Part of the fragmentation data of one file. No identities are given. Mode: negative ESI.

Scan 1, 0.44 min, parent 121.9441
61.9884 <100>; 121.9440 <38>

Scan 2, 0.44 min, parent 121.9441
61.9884 <100>; 121.9440 <45>

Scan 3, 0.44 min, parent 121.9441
61.9884 <100>; 121.9440 <39>; 63.9926 <2>

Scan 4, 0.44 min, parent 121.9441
61.9884 <100>; 121.9440 <39>

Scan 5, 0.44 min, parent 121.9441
61.9884 <100>; 121.9441 <35>

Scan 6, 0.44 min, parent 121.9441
61.9885 <100>; 121.9441 <38>

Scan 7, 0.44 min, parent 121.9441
61.9884 <100>; 121.9440 <38>

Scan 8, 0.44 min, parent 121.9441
61.9885 <100>; 121.9441 <39>

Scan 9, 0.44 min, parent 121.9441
61.9885 <100>; 121.9441 <40>

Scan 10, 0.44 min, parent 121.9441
61.9884 <100>; 121.9440 <40>

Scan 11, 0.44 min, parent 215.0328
215.0328 <100>; 202.0788 <49>; 179.0559 <20>

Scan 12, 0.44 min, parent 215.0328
215.0327 <100>; 202.0788 <37>; 179.0561 <23>; 89.0244 <18>

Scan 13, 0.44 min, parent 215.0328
215.0325 <100>; 202.0788 <53>; 179.0561 <24>

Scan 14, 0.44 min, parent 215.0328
215.0329 <100>; 202.0788 <59>; 179.0559 <26>

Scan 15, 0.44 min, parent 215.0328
215.0328 <100>; 202.0788 <46>; 179.0560 <23>

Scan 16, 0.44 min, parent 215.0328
215.0327 <100>; 202.0788 <53>

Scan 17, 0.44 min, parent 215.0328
215.0328 <100>; 202.0788 <46>

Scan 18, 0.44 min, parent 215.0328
215.0327 <100>; 202.0788 <57>

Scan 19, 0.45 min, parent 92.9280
92.9281 <100>; 93.0207 <33>; 93.0097 <6>

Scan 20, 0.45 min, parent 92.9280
92.9281 <100>; 93.0207 <38>; 93.0097 <6>

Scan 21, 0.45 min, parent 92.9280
92.9281 <100>; 93.0207 <44>; 93.0098 <7>

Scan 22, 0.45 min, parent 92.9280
92.9281 <100>; 93.0207 <54>; 93.0097 <9>

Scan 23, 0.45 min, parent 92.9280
92.9281 <100>; 93.0207 <65>; 93.0097 <11>

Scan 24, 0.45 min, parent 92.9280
92.9281 <100>; 93.0207 <85>; 93.0098 <13>

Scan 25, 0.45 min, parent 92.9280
92.9281 <100>; 93.0207 <42>; 93.0098 <7>

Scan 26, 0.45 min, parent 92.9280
92.9282 <100>; 93.0208 <45>; 93.0098 <7>

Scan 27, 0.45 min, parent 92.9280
92.9281 <100>; 93.0207 <49>; 93.0098 <8>

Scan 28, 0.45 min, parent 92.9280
92.9281 <100>; 93.0207 <62>; 93.0098 <10>

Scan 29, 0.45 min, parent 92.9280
92.9280 <100>; 93.0206 <67>; 93.0097 <11>

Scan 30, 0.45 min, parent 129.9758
61.9885 <100>; 88.0404 <9>; 58.0299 <7>; 129.9759 <5>

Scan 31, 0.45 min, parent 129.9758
61.9885 <100>; 86.0330 <8>; 58.0299 <6>; 88.0404 <6>

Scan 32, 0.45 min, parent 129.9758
61.9884 <100>; 88.0404 <5>; 129.9759 <5>

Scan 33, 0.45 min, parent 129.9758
61.9884 <100>; 58.0299 <9>; 88.0404 <9>; 129.9759 <5>

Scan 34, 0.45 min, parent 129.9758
61.9885 <100>; 58.0299 <8>; 88.0405 <7>; 129.9760 <5>

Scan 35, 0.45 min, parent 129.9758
61.9884 <100>; 86.0246 <6>

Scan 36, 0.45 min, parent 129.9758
61.9885 <100>; 129.9760 <5>

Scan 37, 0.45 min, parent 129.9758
61.9885 <100>; 86.0247 <7>

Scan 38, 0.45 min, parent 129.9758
61.9884 <100>; 129.9758 <6>

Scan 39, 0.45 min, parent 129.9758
61.9885 <100>; 86.0247 <9>

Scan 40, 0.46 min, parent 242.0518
61.9884 <100>; 202.0788 <29>

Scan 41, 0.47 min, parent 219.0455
217.0485 <100>; 219.0455 <34>

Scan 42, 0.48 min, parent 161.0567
161.0567 <100>; 160.0614 <31>

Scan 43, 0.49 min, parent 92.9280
92.9280 <100>; 93.0206 <37>; 93.0096 <7>

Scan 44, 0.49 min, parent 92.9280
92.9281 <100>; 93.0206 <40>; 93.0097 <6>

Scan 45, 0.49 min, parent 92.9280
92.9281 <100>; 93.0207 <41>; 93.0098 <7>

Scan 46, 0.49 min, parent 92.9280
92.9280 <100>; 93.0206 <45>; 93.0097 <8>

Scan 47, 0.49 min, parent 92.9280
92.9280 <100>; 93.0206 <55>; 93.0097 <9>

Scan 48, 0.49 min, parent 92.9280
92.9281 <100>; 93.0207 <61>; 93.0097 <10>

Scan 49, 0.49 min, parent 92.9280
92.9281 <100>; 93.0207 <81>; 93.0098 <13>

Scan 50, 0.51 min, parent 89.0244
89.0244 <100>

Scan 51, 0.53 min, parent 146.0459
146.0460 <100>

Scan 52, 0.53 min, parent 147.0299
147.0299 <100>; 144.0302 <23>

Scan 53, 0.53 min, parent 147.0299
61.9884 <100>

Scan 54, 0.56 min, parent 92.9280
92.9280 <100>

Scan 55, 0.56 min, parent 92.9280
92.9281 <100>; 93.0207 <30>; 93.0098 <4>

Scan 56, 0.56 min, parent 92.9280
92.9281 <100>; 93.0206 <31>; 93.0097 <5>

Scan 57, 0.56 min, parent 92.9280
92.9280 <100>; 93.0206 <31>; 93.0097 <5>

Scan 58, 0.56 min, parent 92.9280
92.9280 <100>; 93.0206 <36>; 93.0097 <6>

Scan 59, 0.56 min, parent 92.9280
92.9281 <100>; 93.0207 <47>; 93.0098 <7>

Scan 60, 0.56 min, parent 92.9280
92.9280 <100>; 93.0206 <49>; 93.0096 <8>

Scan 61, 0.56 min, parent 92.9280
92.9281 <100>; 93.0207 <73>; 93.0098 <12>

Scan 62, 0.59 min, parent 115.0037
71.0139 <100>; 115.0038 <58>

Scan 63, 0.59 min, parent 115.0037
71.0139 <100>; 115.0038 <60>

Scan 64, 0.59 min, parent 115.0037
71.0139 <100>; 115.0038 <56>

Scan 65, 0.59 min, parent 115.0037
71.0139 <100>; 115.0037 <54>

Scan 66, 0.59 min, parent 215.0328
215.0332 <100>

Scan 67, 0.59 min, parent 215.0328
215.0325 <100>

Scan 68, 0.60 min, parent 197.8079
197.8080 <100>; 162.8391 <37>; 61.9884 <25>; 160.8420 <15>; 151.0611 <5>

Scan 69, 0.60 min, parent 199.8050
199.8053 <100>; 162.8393 <28>; 164.8363 <24>; 61.9885 <15>

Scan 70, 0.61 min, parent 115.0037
115.0037 <100>; 112.9994 <14>

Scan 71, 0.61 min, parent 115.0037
71.0139 <100>; 115.0038 <58>

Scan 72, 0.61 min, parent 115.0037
71.0139 <100>; 115.0037 <56>

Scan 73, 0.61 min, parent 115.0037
71.0139 <100>; 115.0037 <58>

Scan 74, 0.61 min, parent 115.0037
71.0139 <100>; 115.0038 <63>

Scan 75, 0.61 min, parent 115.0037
71.0139 <100>; 115.0038 <57>

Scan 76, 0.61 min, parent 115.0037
71.0139 <100>; 115.0039 <56>

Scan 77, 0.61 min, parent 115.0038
71.0139 <100>; 115.0037 <29>

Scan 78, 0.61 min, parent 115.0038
71.0139 <100>; 115.0039 <28>

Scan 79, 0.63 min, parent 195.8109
195.8111 <100>; 160.8422 <46>; 61.9884 <11>

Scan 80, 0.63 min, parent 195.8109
195.8111 <100>; 160.8422 <49>; 61.9884 <18>

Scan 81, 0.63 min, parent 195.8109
195.8111 <100>; 160.8422 <50>; 61.9884 <10>

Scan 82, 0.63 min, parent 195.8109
195.8109 <100>; 160.8421 <51>

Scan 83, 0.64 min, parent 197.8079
197.8080 <100>; 162.8391 <36>; 160.8421 <13>; 61.9884 <11>; 153.0669 <7>

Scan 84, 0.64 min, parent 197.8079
197.8082 <100>; 162.8392 <38>; 160.8422 <13>; 61.9885 <10>; 153.0672 <9>

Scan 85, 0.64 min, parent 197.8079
197.8081 <100>; 162.8391 <38>; 61.9884 <21>; 160.8421 <13>

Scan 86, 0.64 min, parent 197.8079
197.8079 <100>; 162.8390 <35>; 154.0509 <27>; 160.8420 <14>; 61.9884 <12>

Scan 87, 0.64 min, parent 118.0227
118.0227 <100>; 113.0245 <45>

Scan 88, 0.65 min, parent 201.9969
117.0194 <100>; 201.9970 <12>; 61.9883 <12>; 73.0295 <9>

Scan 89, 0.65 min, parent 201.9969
117.0194 <100>; 201.9972 <18>; 61.9885 <11>; 73.0296 <9>; 158.0460 <5>

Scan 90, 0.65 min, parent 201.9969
117.0194 <100>; 201.9968 <15>; 61.9885 <15>; 73.0294 <10>

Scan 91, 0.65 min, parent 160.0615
160.0615 <100>

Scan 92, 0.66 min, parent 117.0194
117.0194 <100>; 113.0245 <2>

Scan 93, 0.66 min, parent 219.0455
217.0485 <100>; 219.0455 <34>

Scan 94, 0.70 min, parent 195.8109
195.8112 <100>; 160.8423 <47>; 61.9885 <10>

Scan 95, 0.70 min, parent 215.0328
215.0330 <100>; 202.0788 <42>; 179.0561 <26>

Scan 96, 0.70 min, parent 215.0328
215.0329 <100>; 202.0788 <55>; 89.0244 <25>; 179.0560 <24>

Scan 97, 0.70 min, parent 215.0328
215.0330 <100>; 202.0788 <60>; 179.0560 <28>

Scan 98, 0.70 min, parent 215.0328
215.0326 <100>; 202.0788 <46>

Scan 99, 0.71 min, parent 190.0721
190.0721 <100>

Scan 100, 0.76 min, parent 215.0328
202.0788 <100>

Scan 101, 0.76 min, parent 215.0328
202.0788 <100>; 122.8943 <55>; 61.9884 <51>

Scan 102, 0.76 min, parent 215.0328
202.0788 <100>; 122.8942 <92>; 61.9884 <70>

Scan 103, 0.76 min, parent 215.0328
122.8942 <100>

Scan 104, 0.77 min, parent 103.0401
103.0401 <100>

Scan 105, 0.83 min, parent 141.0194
141.0195 <100>; 97.0295 <23>

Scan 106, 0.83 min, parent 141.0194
141.0196 <100>; 97.0296 <24>

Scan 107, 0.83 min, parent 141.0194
141.0195 <100>; 97.0295 <31>

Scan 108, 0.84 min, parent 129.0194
129.0194 <100>

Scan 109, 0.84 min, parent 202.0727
164.8366 <100>; 112.0771 <74>; 158.0464 <67>; 61.9883 <56>

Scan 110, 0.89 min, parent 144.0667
144.0667 <100>

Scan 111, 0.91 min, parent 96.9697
96.9697 <100>; 78.9591 <61>

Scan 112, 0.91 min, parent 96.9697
96.9698 <100>; 78.9592 <57>

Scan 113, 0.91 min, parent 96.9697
96.9698 <100>; 78.9592 <63>

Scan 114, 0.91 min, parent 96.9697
96.9697 <100>; 78.9591 <61>

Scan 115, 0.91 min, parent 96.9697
96.9698 <100>; 78.9591 <60>

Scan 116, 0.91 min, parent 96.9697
96.9697 <100>; 78.9591 <61>

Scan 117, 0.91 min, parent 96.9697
96.9696 <100>; 78.9591 <61>

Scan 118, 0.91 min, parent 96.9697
96.9697 <100>; 78.9591 <61>
